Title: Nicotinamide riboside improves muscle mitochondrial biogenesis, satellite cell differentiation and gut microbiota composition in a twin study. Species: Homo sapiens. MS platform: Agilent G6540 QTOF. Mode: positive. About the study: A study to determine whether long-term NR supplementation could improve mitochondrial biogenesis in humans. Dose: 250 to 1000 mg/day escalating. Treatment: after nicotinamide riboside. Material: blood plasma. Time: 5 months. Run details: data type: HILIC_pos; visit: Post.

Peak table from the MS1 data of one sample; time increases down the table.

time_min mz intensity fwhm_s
0.08 92.933 4.9e2 20
0.09 396.356 5.4e2 7
0.09 279.164 4.2e2 7
0.10 213.143 6.4e2 20
0.10 454.395 4.0e2 5
0.12 256.173 6.9e2 5
0.12 206.188 4.5e2 6
0.14 392.341 3.9e2 10
0.16 410.348 5.8e2 4
0.16 470.391 4.4e2 4
0.16 225.195 4.0e2 5
0.16 96.044 3.9e2 4
0.17 629.502 4.4e2 20
0.18 243.135 1.0e3 16
0.18 234.097 8.2e2 8
0.18 245.196 5.6e2 8
0.19 171.148 6.3e2 11
0.19 251.188 5.8e2 5
0.19 675.675 5.3e2 18
0.20 218.078 8.2e2 18
0.20 174.126 4.5e2 7
0.21 393.326 4.1e2 4
0.23 235.133 5.1e2 6
0.23 164.143 4.0e2 17
0.24 346.132 5.7e2 5
0.24 288.252 4.9e2 7
0.24 256.261 4.2e2 12
0.25 325.201 7.6e2 13
0.26 659.515 5.6e2 11
0.26 197.129 5.4e2 8
0.26 354.335 4.6e2 6
0.27 262.254 8.6e2 11
0.27 128.107 4.7e2 5
0.27 340.265 4.7e2 5
0.27 396.360 4.6e2 4
0.27 170.126 3.9e2 9
0.28 337.324 6.8e2 18
0.28 161.070 5.0e2 6
0.28 255.203 4.2e2 7
0.28 224.129 4.1e2 10
0.29 156.113 6.7e2 8
0.29 319.284 6.2e2 14
0.29 89.059 5.9e2 10
0.29 210.158 5.4e2 12
0.29 323.287 4.5e2 9
0.29 127.086 4.4e2 6
0.30 199.130 1.1e3 9
0.30 72.044 6.9e2 16
0.30 155.117 6.5e2 7
0.30 406.206 4.4e2 6
0.32 410.347 6.7e2 8
0.32 213.196 6.0e2 16
0.32 172.170 5.8e2 9
0.32 364.143 5.3e2 13
0.32 208.171 4.9e2 7
0.32 453.347 4.5e2 11
0.32 297.240 4.0e2 6
0.33 422.346 5.0e2 13
0.33 252.206 4.7e2 16
0.34 347.317 7.5e2 14
0.34 408.332 6.6e2 5
0.34 277.200 6.1e2 7
0.34 283.177 5.6e2 10
0.34 256.175 5.1e2 9
0.34 147.055 4.6e2 12
0.35 244.264 4.3e2 4
0.35 182.136 4.2e2 8
0.35 153.139 3.9e2 4
0.36 115.086 9.3e2 6
0.36 309.296 8.2e2 5
0.36 193.141 4.8e2 6
0.36 196.146 4.5e2 7
0.36 294.206 4.2e2 4
0.37 209.161 5.9e2 6
0.37 346.128 5.7e2 4
0.37 141.103 5.3e2 5
0.37 354.340 4.7e2 6
0.37 126.109 4.4e2 6
0.37 284.232 3.9e2 3
0.38 74.096 4.3e2 10
0.39 137.071 6.1e2 6
0.39 134.096 4.1e2 2
0.39 144.138 3.9e2 11
0.40 243.139 5.8e2 6
0.40 498.403 4.9e2 4
0.40 396.359 4.6e2 3
0.41 322.287 8.1e2 7
0.43 577.335 2.0e3 2
0.43 529.427 1.7e3 4
0.43 645.492 8.7e2 3
0.44 501.395 2.5e3 4
0.44 582.405 2.3e3 2
0.45 574.336 2.5e3 3
0.45 211.170 2.5e3 4
0.45 602.330 2.3e3 3
0.45 601.426 1.7e3 3
0.45 578.334 1.5e3 2
0.45 602.431 1.1e3 4
0.46 623.227 2.7e3 3
0.46 613.428 2.6e3 2
